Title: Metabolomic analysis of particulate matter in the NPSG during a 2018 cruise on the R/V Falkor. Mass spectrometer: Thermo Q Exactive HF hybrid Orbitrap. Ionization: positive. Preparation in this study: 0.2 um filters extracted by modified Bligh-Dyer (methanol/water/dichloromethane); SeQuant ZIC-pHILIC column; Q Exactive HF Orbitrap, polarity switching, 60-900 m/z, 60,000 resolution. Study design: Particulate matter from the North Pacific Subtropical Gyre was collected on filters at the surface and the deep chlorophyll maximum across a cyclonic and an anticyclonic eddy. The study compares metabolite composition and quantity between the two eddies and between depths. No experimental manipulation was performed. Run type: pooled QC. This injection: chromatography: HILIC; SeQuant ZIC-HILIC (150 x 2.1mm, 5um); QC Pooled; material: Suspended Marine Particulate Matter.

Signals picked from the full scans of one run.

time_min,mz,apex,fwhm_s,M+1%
10.04,333.129,1.2e6,16,14
10.04,372.190,9.3e5,14,-
10.04,109.065,4.0e5,551,-
10.08,360.150,4.0e5,15,-
10.13,100.076,4.8e5,626,-
10.14,312.041,8.4e5,77,6
10.14,95.086,4.9e5,594,-
10.16,90.056,6.6e5,15,-
10.17,309.041,3.3e5,114,-
10.24,104.071,1.1e6,37,5
10.27,62.061,6.4e6,89,-
10.28,138.091,3.8e6,307,7
10.28,87.092,2.2e6,4,-
10.28,118.087,1.9e6,116,5
10.28,97.065,9.8e5,561,-
10.28,101.071,9.3e5,4,-
10.28,152.071,8.5e5,198,-
10.28,183.102,5.3e5,510,-
10.28,171.113,5.1e5,202,-
10.28,124.087,4.9e5,159,-
10.28,130.086,4.3e5,4,-
10.28,139.075,4.2e5,532,-
10.28,115.076,4.2e5,546,-
10.28,75.056,4.2e5,4,-
10.28,132.102,4.0e5,45,-
10.28,111.092,4.0e5,4,-
10.28,168.066,3.7e5,337,-
10.28,121.101,3.3e5,532,-
10.28,211.133,3.1e5,478,-
10.28,97.077,3.1e5,4,-
10.28,124.076,3.0e5,160,-
10.28,98.072,3.0e5,4,-
10.28,129.102,3.0e5,4,-
10.28,88.076,2.9e5,201,-
10.28,202.180,2.8e5,132,-
10.39,94.546,3.9e5,41,-
10.40,76.040,5.5e5,13,-
10.40,180.062,3.3e5,15,-
10.43,353.056,9.2e5,18,-
10.43,166.046,8.8e5,199,-
10.78,84.045,5.8e5,13,-
10.80,130.050,7.7e5,14,7
10.81,148.060,3.5e6,13,6
10.86,367.094,6.4e5,113,-
10.92,82.014,2.3e6,199,-
10.92,84.012,4.3e5,198,-
10.92,83.015,3.4e5,199,-
10.95,372.190,6.8e5,13,-
11.04,142.052,6.4e5,199,-
11.04,134.045,3.6e5,13,-
11.11,94.546,3.7e5,75,-
11.13,139.018,1.7e6,199,-
11.22,198.040,4.0e5,23,-
11.60,141.051,5.1e6,200,-
11.60,143.049,7.8e5,199,-
11.99,158.015,3.9e5,196,-
12.40,296.046,3.2e5,197,-
12.42,312.041,6.4e5,68,-
12.42,155.982,3.6e5,196,-
12.45,102.022,2.8e5,199,-
12.53,100.025,1.8e6,199,3
12.68,122.007,4.0e5,195,-
12.84,224.979,3.3e5,5,-
12.89,202.997,7.7e6,56,-
12.89,221.008,2.5e6,53,-
12.96,133.028,1.9e7,26,-
12.96,465.926,1.0e7,26,17
12.96,248.022,9.2e6,22,-
12.96,276.965,5.4e6,40,14
12.96,391.958,5.4e6,31,17
12.96,94.046,4.3e6,492,-
12.96,363.016,4.0e6,20,-
12.96,350.932,3.8e6,33,17
12.96,580.920,3.3e6,25,19
12.96,478.010,3.2e6,17,5
12.96,695.914,3.0e6,22,21
12.96,593.004,2.9e6,19,12
12.96,230.995,2.4e6,22,-
12.96,317.991,2.3e6,34,-
12.96,707.998,2.0e6,17,16
12.96,368.943,1.2e6,28,-
12.96,810.908,1.1e6,22,24
12.96,294.975,1.1e6,34,-
12.96,292.942,1.1e6,37,-
12.96,822.992,9.8e5,16,29
12.96,366.910,8.8e5,31,-
12.96,135.024,8.5e5,27,-
12.96,367.959,8.3e5,28,17
12.96,250.018,7.8e5,22,-
12.96,420.901,6.6e5,43,34
12.96,448.899,6.4e5,27,21
12.96,252.965,5.6e5,29,15
12.96,496.866,5.1e5,33,29
12.96,365.011,5.1e5,20,-
12.96,469.918,4.0e5,22,-
12.96,333.969,3.9e5,35,-
12.96,765.495,3.3e5,13,-
12.98,494.869,1.2e6,33,-
12.98,481.904,6.4e5,28,-
12.98,370.939,3.0e5,27,-
12.99,650.501,3.0e5,14,66
13.02,293.991,5.7e5,33,-
13.04,596.898,3.8e5,25,-
13.04,422.898,2.8e5,43,-
13.05,94.546,5.3e5,46,-
13.05,319.988,4.5e5,38,-
13.05,495.870,3.7e5,34,-
13.05,318.992,3.5e5,38,-
13.11,246.021,1.3e6,56,-
13.11,278.961,1.1e6,42,-
13.11,218.975,8.6e5,55,-
13.11,260.001,8.1e5,55,-
13.13,244.024,7.9e6,56,-
13.13,265.004,1.3e6,64,-
13.14,161.971,3.3e5,55,-
13.14,222.008,3.2e5,53,-
13.20,212.095,1.8e6,67,-
13.20,282.279,3.9e5,543,25
13.20,252.977,2.8e5,35,-
13.22,144.982,3.4e6,691,-
13.22,146.980,1.6e6,679,5
13.22,137.983,5.4e5,40,-
13.22,111.092,3.9e5,4,-
13.26,227.128,4.1e5,308,-
13.28,292.014,2.8e5,72,-
13.34,223.977,3.8e5,74,-
13.35,94.547,3.9e5,39,-
13.37,245.025,1.0e6,56,-
13.38,250.988,1.5e7,109,-
13.38,203.998,9.0e5,57,-
13.38,223.005,4.0e5,52,-
13.40,204.995,1.2e6,56,4
13.40,384.934,3.1e5,60,-
13.52,94.547,3.6e5,20,-
13.55,268.014,1.1e6,137,-
13.61,74.097,7.4e5,668,-
13.67,338.342,9.6e5,495,-
13.67,169.086,8.5e5,559,-
13.67,251.991,3.3e5,74,-
13.67,99.045,2.9e5,537,-
13.69,284.004,3.0e5,56,30
13.75,312.041,6.2e5,93,-
13.75,224.979,2.9e5,69,-
13.79,296.046,3.9e5,416,-
13.84,94.546,3.2e5,82,-
14.07,166.046,8.4e5,424,-
14.08,182.032,5.2e5,380,-
14.25,87.092,5.8e6,4,-
14.25,101.071,1.7e6,4,-
14.25,103.087,7.1e5,6,-
14.25,98.072,7.0e5,4,-
14.25,111.092,6.9e5,4,-
14.25,89.071,6.1e5,4,-
14.25,85.077,5.9e5,4,-
14.25,75.056,5.4e5,4,-
14.25,97.077,4.2e5,4,-
14.25,113.071,4.1e5,4,-
14.25,116.082,4.0e5,5,-
14.25,129.102,3.6e5,4,-
14.25,126.066,3.6e5,4,-
14.25,140.082,3.2e5,5,-
14.25,99.056,3.2e5,4,-
14.25,103.051,2.8e5,4,-
14.42,87.092,1.8e6,4,-
14.42,101.071,5.2e5,4,-
14.42,111.092,2.8e5,4,-
14.43,104.071,3.1e5,445,-
14.87,94.546,3.1e5,7,-
15.02,181.031,1.9e6,395,-
15.02,94.546,2.9e5,23,-
15.03,87.092,4.0e5,4,-
15.78,170.068,3.7e5,24,-
16.21,183.029,5.6e5,396,-
16.27,141.051,4.9e6,429,4
16.30,225.021,4.2e5,396,-
16.30,199.042,3.9e5,398,-
16.30,313.000,3.6e5,394,-
16.99,175.119,1.6e6,32,-
17.05,94.546,2.8e5,80,-
17.61,114.092,3.9e5,700,-
17.81,87.092,7.3e5,4,-
17.81,126.103,4.4e5,5,-
17.81,111.092,3.9e5,4,-
17.90,100.025,2.6e6,402,-
17.90,82.014,2.1e6,416,-
17.90,61.040,1.0e6,456,-
17.90,84.012,3.9e5,414,-
17.90,83.015,3.1e5,414,-
17.92,102.022,4.4e5,382,-
17.98,140.004,3.2e5,357,-
18.00,158.015,4.1e5,342,-
18.00,101.026,3.3e5,406,-
18.36,155.982,4.7e5,386,-
18.38,239.022,3.7e5,313,-
18.47,197.009,5.3e5,391,-
18.70,142.052,6.3e5,428,-
19.02,118.035,3.5e5,319,-
19.39,97.992,2.4e6,411,-
19.73,139.018,2.4e6,412,5
20.45,122.970,4.8e5,5,-
20.48,122.007,3.7e6,25,14
20.48,137.984,4.3e5,26,-
20.48,284.927,3.6e5,24,-
20.48,244.935,3.3e5,22,28
20.49,120.973,3.9e6,31,12
20.49,96.958,5.4e5,25,-
20.53,162.929,9.3e5,28,-
20.53,124.004,5.4e5,25,-
20.53,136.950,4.1e5,30,-
20.54,350.899,2.8e5,21,-
20.57,163.033,4.1e5,29,-
20.58,186.944,7.8e6,46,13
20.58,272.970,4.8e5,48,-
20.58,161.999,3.2e5,29,21
20.60,252.917,5.5e5,40,-
20.60,203.956,2.8e5,33,-
20.62,202.922,1.6e6,42,-
20.62,268.893,1.2e6,45,-
20.62,94.546,3.4e5,21,-
20.63,292.908,5.5e6,53,-
20.65,226.937,5.7e6,49,15
20.65,400.870,3.2e5,52,-
20.66,62.061,2.0e6,7,-
20.67,61.040,8.1e5,29,-
20.67,374.858,5.6e5,53,-
20.67,334.865,2.9e5,34,-
20.67,294.952,2.8e5,44,-
20.69,530.815,1.0e6,37,-
20.69,293.909,8.0e5,50,-
20.71,398.873,2.1e6,53,-
20.71,308.886,7.1e5,46,-
20.72,358.880,3.9e6,53,-
20.80,294.906,7.9e5,54,-
20.81,372.894,4.0e5,53,-
20.82,570.810,1.1e6,54,-
20.82,424.852,6.0e5,21,-
20.84,332.901,8.6e5,53,-
20.84,399.874,4.1e5,47,-
20.84,531.817,3.3e5,46,-
20.84,414.850,3.2e5,53,-
20.86,292.876,3.3e5,28,-
20.91,60.045,3.6e5,17,-
20.94,266.929,3.1e5,40,-
20.96,359.881,6.4e5,50,-
20.96,504.837,5.5e5,18,-
20.97,464.845,2.7e6,50,17
20.97,360.877,6.2e5,49,-
20.97,435.855,5.9e5,24,-
20.99,62.061,1.6e6,18,-
20.99,82.538,5.2e5,7,-
20.99,121.973,3.0e5,23,-
21.00,676.774,5.3e5,54,23
21.08,444.855,4.5e5,20,-
21.08,94.546,4.1e5,24,-
21.08,102.034,3.1e5,39,-
21.09,625.796,4.4e5,17,-
21.11,297.922,6.5e5,51,-
21.11,677.814,3.6e5,27,-
21.12,528.856,7.0e5,35,-
21.12,633.349,3.7e5,32,-
21.12,572.807,3.7e5,24,-
21.15,466.857,4.6e5,10,-
21.15,477.842,4.3e5,20,-
21.17,393.864,3.0e5,20,-
21.18,488.834,4.2e5,5,-
21.18,382.905,3.6e5,43,-
21.18,480.821,2.9e5,27,-
21.20,78.956,7.1e5,8,-
21.21,105.043,6.3e5,22,-
21.24,524.821,3.7e5,21,-
21.25,593.832,3.3e5,27,-
21.27,711.757,3.1e5,27,-
21.27,686.832,3.0e5,15,-
21.28,418.857,6.4e5,20,-
21.28,480.857,6.2e5,17,-
21.28,440.840,3.9e5,19,-
21.28,644.841,2.8e5,21,-
21.30,466.842,7.1e5,53,-
21.30,382.879,6.1e5,40,-
21.30,732.803,4.8e5,19,-
21.30,678.775,4.4e5,34,-
21.30,487.844,4.3e5,37,-
21.31,144.928,7.3e6,23,1
21.31,290.884,3.0e6,22,3
21.31,559.856,1.0e6,37,-
21.31,550.838,7.2e5,37,-
21.31,528.888,4.7e5,39,-
21.31,586.821,4.5e5,20,-
21.31,766.808,4.2e5,21,24
21.31,224.913,2.9e5,20,-
21.33,62.061,1.6e6,6,-
21.33,334.874,9.9e5,20,-
21.33,819.790,4.8e5,16,-
21.33,724.816,4.6e5,13,-
21.33,739.815,4.5e5,27,-
21.33,426.869,3.1e5,23,-
21.33,546.799,2.9e5,17,-
21.34,380.900,9.9e6,51,-
21.34,358.919,3.5e6,52,-
21.34,250.892,3.5e6,23,-
21.34,356.856,2.1e6,22,-
21.34,396.849,1.5e6,21,-
21.34,276.915,1.3e6,46,-
21.34,78.956,1.2e6,12,-
21.34,542.858,6.5e5,21,-
21.34,502.814,6.2e5,21,-
21.34,564.839,5.9e5,20,-
21.34,873.804,5.4e5,19,-
21.34,502.838,5.2e5,18,-
21.34,61.040,4.9e5,14,-
21.34,861.780,3.8e5,16,-
21.34,816.786,3.2e5,20,-
21.34,252.890,3.1e5,23,-
21.34,413.860,3.0e5,18,-
21.34,710.822,3.0e5,13,-
21.34,640.834,2.8e5,22,-
21.36,442.901,1.7e6,50,-
21.36,236.922,1.3e6,51,-
21.36,777.799,4.7e5,18,-
21.36,644.341,4.2e5,23,-
21.36,682.826,3.9e5,16,-
21.36,509.850,3.7e5,35,-
21.37,184.920,1.2e6,23,-
21.37,648.822,4.9e5,20,-
21.37,396.874,4.1e5,21,-
21.37,728.823,3.4e5,11,-
21.37,129.333,3.4e5,48,-
21.39,62.061,1.1e6,10,-
21.39,831.813,6.9e5,35,-
21.39,594.802,6.1e5,22,-
21.39,312.892,5.7e5,22,-
21.39,695.852,4.4e5,35,51
21.39,466.887,4.3e5,35,-
21.39,128.576,3.8e5,53,-
21.39,298.923,3.6e5,35,-
21.39,757.788,3.0e5,11,-
21.40,790.323,3.2e5,15,-
21.40,870.703,3.0e5,17,-
21.43,854.295,4.7e5,8,-
21.43,709.784,4.5e5,25,-
21.43,812.805,3.0e5,29,-
21.43,788.789,2.9e5,19,-
21.45,212.936,5.4e6,52,-
21.45,274.936,3.4e6,53,-
21.45,758.821,2.7e6,28,14
21.45,358.893,2.2e6,44,-
21.45,769.812,2.1e6,28,-
21.45,717.833,9.0e5,35,-
21.45,844.775,8.6e5,28,-
21.45,169.980,7.9e5,50,-
21.45,687.802,7.5e5,9,-
21.45,717.332,5.5e5,35,-
21.45,813.776,5.2e5,15,-
21.45,802.783,5.0e5,13,-
21.45,801.314,4.9e5,31,-
21.45,611.869,4.4e5,38,-
21.45,170.950,4.4e5,52,-
21.45,850.790,3.9e5,16,-
21.45,404.887,3.8e5,39,-
21.45,94.546,3.5e5,6,-
21.45,104.009,3.3e5,43,-
21.46,318.900,2.1e7,50,4
21.46,424.865,1.1e7,43,-
21.46,800.812,5.5e6,35,12
21.46,252.928,4.7e6,52,-
21.46,614.812,3.4e6,35,-
21.46,420.867,2.9e6,39,-
21.46,822.794,2.7e6,28,16
21.46,94.046,2.4e6,4,-
21.46,354.895,2.0e6,40,-
21.46,780.802,1.6e6,27,-
21.46,541.819,1.3e6,35,-
21.46,707.812,1.2e6,30,-
21.46,749.803,1.0e6,27,-
21.46,623.829,9.9e5,35,-
21.46,791.794,8.6e5,32,-
21.46,82.538,7.1e5,19,-
21.46,603.819,6.9e5,38,-
21.46,497.856,6.4e5,28,-
21.46,771.785,5.7e5,13,-
21.46,568.785,5.6e5,18,-
21.46,843.305,4.8e5,16,72
21.46,466.857,4.7e5,11,-
21.46,579.866,4.7e5,6,-
21.46,735.808,4.4e5,20,-
21.46,517.865,4.3e5,13,-
21.46,808.799,4.1e5,18,-
21.46,885.295,3.2e5,17,111
21.46,848.720,3.1e5,10,-
21.46,793.766,3.1e5,20,-
21.46,609.834,3.0e5,18,-
21.46,692.785,2.8e5,15,-
21.48,314.903,5.1e6,45,-
21.48,605.793,8.1e5,18,-
21.48,833.785,8.0e5,28,-
21.48,499.828,5.8e5,22,-
21.48,398.886,5.5e5,36,-
21.48,770.314,4.8e5,26,-
21.48,740.784,4.6e5,4,-
21.48,651.825,4.6e5,18,-
